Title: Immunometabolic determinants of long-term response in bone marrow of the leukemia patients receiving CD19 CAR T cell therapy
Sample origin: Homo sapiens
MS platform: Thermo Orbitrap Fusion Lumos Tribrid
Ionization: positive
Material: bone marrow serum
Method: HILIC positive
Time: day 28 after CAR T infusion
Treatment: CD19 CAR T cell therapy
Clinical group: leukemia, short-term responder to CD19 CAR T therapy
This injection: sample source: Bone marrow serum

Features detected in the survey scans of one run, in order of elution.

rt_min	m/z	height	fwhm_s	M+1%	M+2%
7.70	83.060	5.2e5	7	-	-
7.70	245.948	4.5e5	3	-	-
7.70	187.045	3.8e5	3	-	-
7.70	104.988	2.8e5	6	-	-
7.70	349.933	2.6e5	3	-	-
7.71	165.063	1.4e6	3	-	-
7.71	298.025	6.0e5	3	-	-
7.71	134.019	5.8e5	3	-	-
7.71	191.029	3.7e5	2	-	-
7.71	186.986	3.6e5	6	-	-
7.71	213.011	3.5e5	2	-	-
7.71	295.014	2.8e5	2	-	-
7.71	90.055	2.7e5	3	-	-
7.73	262.982	6.1e5	24	-	-
7.73	426.988	2.6e5	18	-	-
7.74	139.048	6.9e5	4	-	-
7.74	407.039	1.6e5	5	-	-
7.75	161.030	1.3e6	4	5	-
7.75	128.953	9.9e5	9	-	-
7.75	344.985	6.4e5	20	-	-
7.75	325.036	4.3e5	4	-	-
7.75	243.033	3.1e5	4	-	-
7.76	359.960	3.9e5	18	-	-
7.76	337.105	1.9e5	19	-	-
7.76	355.245	1.8e5	26	-	-
7.78	74.096	7.5e5	6	-	-
7.79	76.076	4.5e5	3	-	-
7.80	100.076	1.9e5	6	-	-
7.81	125.107	5.7e5	15	-	-
7.81	247.103	4.5e5	4	-	-
7.82	124.087	4.2e5	14	-	-
7.82	141.066	2.5e5	4	-	-
7.82	283.224	2.0e5	25	-	-
7.83	74.096	7.9e5	3	-	-
7.83	327.251	6.1e5	29	-	-
7.83	261.131	4.3e5	33	10	-
7.83	116.071	3.7e5	39	-	-
7.83	277.957	3.3e5	19	-	-
7.83	280.954	3.2e5	25	-	-
7.86	280.998	2.5e5	3	-	-
7.87	125.107	6.9e5	4	-	-
7.87	198.995	5.3e5	3	-	-
7.87	177.014	4.3e5	3	-	-
7.87	160.133	3.4e5	4	-	-
7.87	245.100	2.3e5	28	-	-
7.87	104.107	1.5e5	26	-	-
7.88	153.063	1.9e5	21	-	-
7.88	352.306	1.9e5	22	-	-
7.89	302.940	1.9e5	10	-	-
7.90	83.060	6.1e5	11	-	-
7.91	125.107	6.7e5	5	9	-
7.91	124.087	5.1e5	6	-	-
7.91	106.086	3.9e5	14	-	-
7.91	532.251	3.3e5	9	35	-
7.91	139.123	2.4e5	16	-	-
7.91	149.096	1.7e5	16	-	-
7.91	195.024	1.6e5	5	-	-
7.92	220.133	1.6e5	16	-	-
7.93	80.948	2.9e5	21	-	-
7.93	198.087	1.9e5	4	-	-
7.94	102.091	4.4e5	2	-	-
7.94	198.995	2.3e5	2	-	-
7.94	178.086	1.7e5	3	-	-
7.94	172.133	1.6e5	4	-	-
7.95	103.039	6.4e5	2	-	-
7.96	90.055	1.7e6	2	-	-
7.96	348.101	4.0e5	2	-	-
7.96	318.191	3.3e5	2	-	-
7.97	125.021	1.5e6	3	-	-
7.97	298.025	1.2e6	4	-	-
7.97	216.022	6.6e5	5	-	-
7.97	161.830	3.8e5	5	-	-
7.97	377.128	1.8e5	2	-	-
7.97	228.020	1.6e5	11	-	-
7.98	345.199	7.6e5	2	-	-
7.98	218.988	6.6e5	3	-	-
7.98	327.052	6.3e5	3	-	-
7.98	85.028	5.0e5	4	-	-
7.98	178.289	4.6e5	5	-	-
7.98	200.068	4.4e5	5	-	-
7.98	340.035	2.7e5	5	-	-
7.98	162.637	2.3e5	3	-	-
7.98	409.055	1.8e5	3	-	-
7.98	162.907	1.6e5	14	-	-
7.99	86.060	9.7e5	5	-	-
7.99	245.049	7.5e5	4	-	-
7.99	369.062	4.9e5	3	-	-
7.99	189.123	4.3e5	4	-	-
7.99	258.033	3.2e5	4	-	-
7.99	164.353	3.1e5	4	-	-
7.99	159.917	3.1e5	5	-	-
7.99	211.105	2.7e5	5	-	-
7.99	329.070	2.0e5	2	-	-
8.00	287.059	5.2e5	3	-	-
8.00	162.397	3.5e5	4	-	-
8.00	160.097	2.7e5	6	-	-
8.00	114.055	1.8e5	6	-	-
8.01	147.076	5.5e5	5	-	-
8.01	211.119	1.5e5	6	-	-
8.02	287.070	7.5e5	5	-	-
8.02	329.081	3.3e5	2	-	-
8.02	398.100	2.3e5	3	-	-
8.02	369.073	2.0e5	2	-	-
8.02	233.999	1.6e5	5	-	-
8.03	114.066	6.3e5	3	-	-
8.04	118.086	5.8e5	8	-	-
8.04	440.122	1.9e5	3	-	-
8.05	285.128	1.6e6	3	-	-
8.05	133.074	1.5e6	3	-	-
8.05	210.085	1.1e6	4	-	-
8.05	114.066	8.9e5	2	-	-
8.05	438.180	6.0e5	3	-	-
8.05	482.143	4.1e5	3	-	-
8.05	460.162	3.6e5	3	-	-
8.05	146.092	3.3e5	5	-	-
8.05	170.033	3.0e5	3	-	-
8.05	171.076	2.5e5	4	-	-
8.06	258.044	4.5e5	4	-	-
8.06	350.057	2.9e5	3	-	-
8.06	387.051	2.4e5	4	-	-
8.06	372.039	2.3e5	3	-	-
8.07	232.067	1.5e5	5	-	-
8.08	126.136	1.4e6	8	-	-
8.08	132.102	2.2e5	65	-	-
8.11	172.133	9.5e5	4	8	-
8.11	244.954	2.5e5	6	-	-
8.12	225.208	8.5e5	27	-	-
8.12	278.139	4.0e5	28	19	-
8.12	262.982	3.6e5	8	-	-
8.12	180.979	2.8e5	10	-	-
8.12	351.002	2.2e5	8	-	-
8.12	170.100	1.9e5	7	-	-
8.12	280.954	1.8e5	8	-	-
8.12	341.266	1.7e5	11	-	-
8.12	226.988	1.5e5	6	-	-
8.13	144.102	1.0e6	4	-	-
8.13	217.155	7.1e5	4	8	-
8.13	128.953	5.6e5	5	-	-
8.13	277.957	2.4e5	6	-	-
8.13	377.166	2.0e5	71	-	-
8.13	344.985	1.7e5	7	-	-
8.14	504.265	3.8e5	3	24	-
8.14	399.251	3.4e5	48	-	-
8.14	80.948	2.9e5	6	-	-
8.14	156.102	2.9e5	4	-	-
8.14	509.220	2.0e5	4	30	-
8.14	158.964	1.6e5	7	-	-
8.15	140.002	7.5e5	26	6	-
8.15	124.087	6.5e5	6	8	-
8.15	247.167	5.7e5	86	-	-
8.15	327.251	4.3e5	13	-	-
8.15	533.255	1.8e5	58	-	-
8.15	273.167	1.7e5	32	-	-
8.16	125.107	8.8e5	9	-	-
8.16	173.078	6.8e5	18	-	-
8.16	118.086	5.0e5	7	-	-
8.16	162.907	2.0e5	8	-	-
8.17	74.096	1.1e6	14	-	-
8.17	106.086	6.4e5	12	5	-
8.17	219.072	3.9e5	4	-	-
8.17	139.123	3.4e5	62	-	-
8.17	149.096	2.2e5	26	-	-
8.17	251.137	2.1e5	11	-	-
8.17	314.239	1.7e5	16	-	-
8.18	175.108	7.2e5	5	8	-
8.18	246.033	3.5e5	9	-	-
8.18	363.028	3.1e5	2	-	-
8.18	387.073	2.1e5	2	-	-
8.18	221.988	1.8e5	2	-	-
8.18	328.036	1.6e5	2	-	-
8.19	197.090	1.1e6	4	7	-
8.19	446.110	9.8e5	3	15	-
8.19	142.047	5.3e5	2	-	-
8.19	122.096	2.8e5	97	-	-
8.19	162.025	2.7e5	4	-	-
8.19	303.065	2.5e5	2	-	-
8.20	203.139	8.6e5	2	-	-
8.20	269.124	7.4e5	3	-	-
8.20	291.107	4.5e5	3	-	-
8.20	299.053	1.8e5	3	-	-
8.21	130.063	8.9e5	2	-	-
8.21	455.110	6.9e5	6	15	-
8.21	171.113	3.4e5	3	-	-
8.21	84.044	2.6e5	4	-	-
8.21	211.058	2.1e5	3	-	-
8.21	171.076	1.6e5	3	-	-
8.21	314.070	1.3e6	5	11	-
8.21	231.145	1.0e6	3	-	-
8.21	460.239	1.0e6	3	22	-
8.21	465.194	9.1e5	3	18	-
8.21	316.176	5.1e5	3	21	-
8.21	442.128	4.7e5	3	-	-
8.21	107.060	4.0e5	3	-	-
8.21	433.128	3.8e5	4	21	-
8.21	101.071	3.7e5	3	-	-
8.21	391.191	3.4e5	2	-	-
8.21	301.089	2.5e5	3	-	-
8.21	487.176	1.9e5	3	-	-
8.21	125.071	1.9e5	46	-	-
8.21	178.288	1.6e5	5	-	-
8.21	82.053	1.5e5	3	-	-
8.22	279.106	8.9e5	3	-	-
8.22	323.070	8.7e5	3	10	-
8.22	464.110	6.1e5	3	15	-
8.22	535.223	5.7e5	2	-	-
8.22	420.147	5.3e5	3	18	-
8.22	429.147	4.4e5	3	-	-
8.22	473.111	3.3e5	2	-	-
8.22	178.290	3.1e5	5	-	-
8.22	451.129	2.6e5	2	-	-
8.22	266.139	1.5e5	28	-	-
8.24	161.130	2.2e5	4	-	-
8.25	182.115	6.4e5	4	-	-
8.25	104.071	4.0e5	3	-	-
8.25	101.060	3.0e5	5	-	-
8.26	367.150	5.3e5	3	19	-
8.26	231.170	4.0e5	4	-	-
8.26	174.087	3.7e5	5	-	-
8.26	134.081	3.6e5	4	-	-
8.26	365.105	2.8e5	4	-	-
8.26	389.132	2.7e5	3	-	-
8.26	265.177	2.5e5	52	-	-
8.26	406.132	2.3e5	4	-	-
8.26	117.066	1.7e5	8	-	-
8.27	90.055	1.8e6	4	4	-
8.27	363.028	2.9e5	4	-	-
8.27	262.982	1.6e5	5	-	-
8.29	421.168	1.3e6	4	16	-
8.29	125.107	8.3e5	5	-	-
8.29	124.087	6.1e5	15	-	-
8.29	443.150	3.1e5	3	-	-
8.29	221.988	1.8e5	6	-	-
8.31	76.039	6.8e5	2	-	-
8.31	224.014	2.4e5	4	-	-
8.31	261.043	1.6e5	6	-	-
8.32	118.086	9.9e5	6	5	-
8.32	295.129	5.2e5	3	21	-
8.32	142.048	5.0e5	2	-	-
8.32	281.048	4.0e5	3	-	-
8.32	203.053	3.9e5	3	-	-
8.32	161.024	3.3e5	2	-	-
8.32	239.002	2.4e5	2	-	-
8.32	327.032	2.4e5	3	-	-
8.32	317.111	2.2e5	3	-	-
8.32	205.068	1.9e5	3	-	-
8.32	156.113	1.7e5	43	-	-
8.33	212.975	7.6e5	3	-	-
8.33	304.176	7.2e5	3	17	-
8.33	332.033	4.9e5	3	-	-
8.33	122.081	3.9e5	12	-	-
8.33	354.015	3.3e5	3	-	-
8.33	266.173	2.9e5	8	19	-
8.33	166.086	2.5e5	5	-	-
8.33	259.092	1.8e5	4	-	-
8.33	302.970	1.7e5	4	-	-
8.33	176.103	1.6e5	3	-	-
8.33	191.980	1.6e5	5	-	-
8.34	120.003	1.4e6	7	-	-
8.34	358.996	6.1e5	3	12	-
8.34	402.960	5.9e5	3	-	-
8.34	380.978	4.6e5	3	-	-
8.34	316.175	3.7e5	3	-	-
8.34	87.044	3.5e5	4	-	-
8.34	399.124	2.1e5	4	-	-
8.34	408.308	1.6e5	13	-	-
8.34	270.933	1.5e5	3	-	-
8.35	168.100	1.9e5	3	-	-
8.35	283.084	1.9e5	3	-	-
8.37	314.085	7.8e5	4	14	-
8.37	274.092	7.0e5	4	12	-
8.37	176.128	5.8e5	4	-	-
8.37	336.067	4.2e5	3	-	-
8.37	250.178	2.1e5	15	-	-
8.37	120.081	1.7e5	27	-	-
8.37	284.010	1.7e5	5	-	-
8.37	202.006	1.6e5	8	-	-
8.38	261.145	1.3e6	3	-	-
8.38	283.127	3.5e5	3	-	-
8.38	305.109	2.8e5	4	-	-
8.38	414.300	2.4e5	3	-	-
8.38	80.948	2.2e5	6	-	-
8.38	327.090	1.8e5	3	-	-
8.38	367.121	1.8e5	5	-	-
8.38	162.907	1.7e5	13	-	-
8.39	252.020	3.1e5	39	-	-
8.40	333.116	8.8e5	3	12	-
8.40	80.131	8.3e5	6	-	-
8.40	328.160	7.2e5	4	-	-
8.40	532.251	4.5e5	27	-	-
8.41	186.995	9.7e5	8	6	-
8.41	106.086	7.7e5	14	6	-
8.41	154.977	6.8e5	16	-	-
8.41	158.013	1.8e5	14	-	-
8.41	220.133	1.8e5	61	-	-
8.41	200.023	1.7e5	15	-	-
8.41	164.930	1.6e5	6	-	-
8.42	125.107	9.5e5	9	-	-
8.42	196.004	3.6e5	15	-	-
8.42	165.087	1.8e5	6	-	-
8.42	142.948	1.6e5	12	-	-
8.43	74.096	1.2e6	15	5	-
8.43	140.002	1.1e6	11	-	-
8.43	180.978	3.0e5	8	-	-
8.43	236.998	2.6e5	14	-	-
8.43	202.180	1.8e5	60	-	-
8.43	158.154	1.7e5	27	-	-
8.43	277.957	1.5e5	6	-	-
8.44	80.131	8.3e5	12	-	-
8.44	181.029	6.6e5	16	8	-
8.44	268.998	4.9e5	7	21	-
8.44	262.982	2.8e5	6	-	-
8.44	128.953	2.5e5	6	-	-
8.44	191.103	2.1e5	3	-	-
8.44	210.993	2.0e5	25	-	-
8.44	280.954	1.7e5	6	-	-
8.45	240.073	2.5e5	2	-	-
8.45	262.055	1.9e5	2	-	-
8.47	219.085	1.2e6	2	-	-
8.47	152.038	6.4e5	3	-	-
8.47	95.060	5.7e5	5	-	-
8.47	362.095	3.1e5	2	-	-
8.47	173.092	1.9e5	3	-	-
8.48	110.071	1.1e6	4	-	-
8.48	166.053	9.9e5	6	-	-
8.48	189.123	9.9e5	3	-	-
8.48	180.077	8.2e5	3	-	-
8.48	453.161	6.2e5	2	-	-
8.48	179.093	4.0e5	4	-	-
8.48	188.035	3.8e5	8	-	-
8.48	152.082	2.6e5	3	-	-
8.48	264.119	2.6e5	4	-	-
8.48	380.017	2.5e5	2	-	-
8.49	102.055	9.0e5	2	-	-
8.49	125.000	6.5e5	3	-	-
8.49	426.161	4.0e5	2	-	-
8.49	226.084	3.7e5	2	-	-
8.49	86.096	3.2e5	15	-	-
8.49	171.076	1.8e5	7	-	-
8.49	184.073	1.7e6	3	-	-
8.49	293.146	6.9e5	3	-	-
8.49	336.088	6.4e5	2	-	-
8.49	178.287	5.1e5	3	-	-
8.49	98.984	3.4e5	3	-	-
8.49	316.131	2.0e5	5	-	-
8.49	205.130	1.8e5	3	-	-
8.49	146.831	1.7e5	3	-	-
8.50	80.049	8.1e5	3	-	-
8.50	331.093	7.5e5	6	-	-
8.50	178.290	4.3e5	5	-	-
8.50	85.028	4.1e5	3	-	-
8.50	79.042	3.5e5	4	-	-
8.50	477.161	2.7e5	5	-	-
8.50	112.039	2.1e5	3	-	-
8.50	85.041	2.0e5	4	-	-
8.50	273.042	1.5e5	6	-	-
8.51	349.065	2.8e5	5	-	-
8.52	106.086	7.0e5	3	-	-
8.52	170.055	2.1e5	5	-	-
8.52	350.063	1.6e5	5	-	-
8.53	337.110	1.6e6	5	11	-
8.53	315.128	1.6e6	6	-	-
8.53	527.142	8.1e5	5	17	-
8.53	118.086	7.5e5	19	-	-
8.53	185.032	4.5e5	5	-	-
8.53	346.068	3.8e5	6	-	-
8.53	371.047	3.7e5	5	-	-
8.53	372.045	2.1e5	6	-	-
8.53	295.129	2.1e5	2	-	-
8.53	505.160	1.8e5	3	-	-
8.54	190.119	6.1e5	3	-	-
8.54	353.074	4.3e5	8	-	-
8.54	368.050	2.7e5	8	-	-
8.55	83.060	1.1e6	6	7	-
8.55	212.101	9.7e5	3	-	-
8.55	74.096	8.9e5	3	-	-
8.55	104.992	6.8e5	3	-	-
8.55	132.065	2.6e5	7	-	-
8.55	175.083	2.4e5	2	-	-
8.55	157.170	2.1e5	13	-	-
8.55	173.092	1.7e5	3	-	-
8.56	118.123	4.0e5	40	-	-
8.56	511.174	3.7e5	4	-	-
8.56	290.066	2.3e5	4	-	-
8.56	533.156	1.9e5	5	-	-
8.56	346.124	1.7e5	3	-	-
8.57	106.086	7.9e5	3	-	-
8.57	88.039	6.1e5	8	-	-
8.57	364.053	1.6e5	5	-	-
8.57	249.040	1.6e5	3	-	-
8.58	150.014	1.3e6	5	-	-
8.58	125.107	8.4e5	7	-	-
8.58	318.065	5.1e5	4	-	-
8.58	408.224	4.1e5	4	19	-
8.58	277.038	2.6e5	4	-	-
8.58	266.173	1.9e5	9	-	-
8.58	285.095	1.5e5	67	-	-
8.59	126.136	1.1e6	5	-	-
8.59	532.251	4.0e5	33	-	-
8.59	251.100	2.5e5	8	-	-
8.60	302.160	8.3e5	3	-	-
